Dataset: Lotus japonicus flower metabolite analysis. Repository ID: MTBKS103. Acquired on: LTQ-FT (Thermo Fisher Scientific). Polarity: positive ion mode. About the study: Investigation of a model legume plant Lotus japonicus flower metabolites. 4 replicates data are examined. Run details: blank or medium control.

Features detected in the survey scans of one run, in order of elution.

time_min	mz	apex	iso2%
47.43	285.210	1.5e3	-
47.45	261.131	1.2e3	-
47.45	306.264	8.4e2	-
47.50	249.202	1.6e3	-
47.50	280.248	1.2e3	-
47.62	280.248	1.5e3	-
47.62	239.149	1.2e3	-
47.77	285.210	1.7e3	-
47.77	295.262	7.3e2	-
47.90	249.202	1.3e3	-
47.90	229.141	1.1e3	-
47.99	266.228	1.1e3	-
48.02	329.235	1.6e3	-
48.04	285.210	1.6e3	-
48.08	272.191	1.1e3	-
48.19	324.207	1.5e3	-
48.19	436.342	1.4e3	-
48.23	266.228	1.5e3	-
48.23	249.202	1.1e3	-
48.40	266.228	1.5e3	-
48.54	436.342	1.3e3	-
48.67	280.248	1.2e3	-
48.76	272.192	9.2e2	-
48.78	322.295	1.5e3	-
48.78	436.343	1.4e3	-
48.89	239.149	1.3e3	-
48.98	280.248	1.4e3	-
48.98	283.175	9.9e2	-
49.02	249.202	1.0e3	-
49.08	436.342	1.4e3	-
49.17	229.141	1.0e3	-
49.23	266.228	1.4e3	-
49.25	436.342	1.3e3	-
49.36	329.236	8.6e2	-
49.38	217.105	1.1e3	-
49.40	436.342	7.5e2	-
49.41	239.149	1.3e3	-
49.41	280.248	1.2e3	-
49.47	249.202	1.4e3	-
49.51	266.228	1.1e3	-
49.55	416.286	1.1e3	-
49.55	283.175	1.1e3	-
49.61	272.191	8.9e2	-
49.68	436.343	1.3e3	-
49.70	249.202	1.2e3	-
49.81	266.228	1.3e3	-
49.81	329.236	1.0e3	-
49.90	280.248	9.7e2	-
49.94	436.342	1.2e3	-
49.98	229.141	1.5e3	-
49.98	324.207	1.4e3	-
50.00	249.202	1.0e3	-
50.10	1221.992	6.0e2	-
50.13	1421.977	6.4e2	-
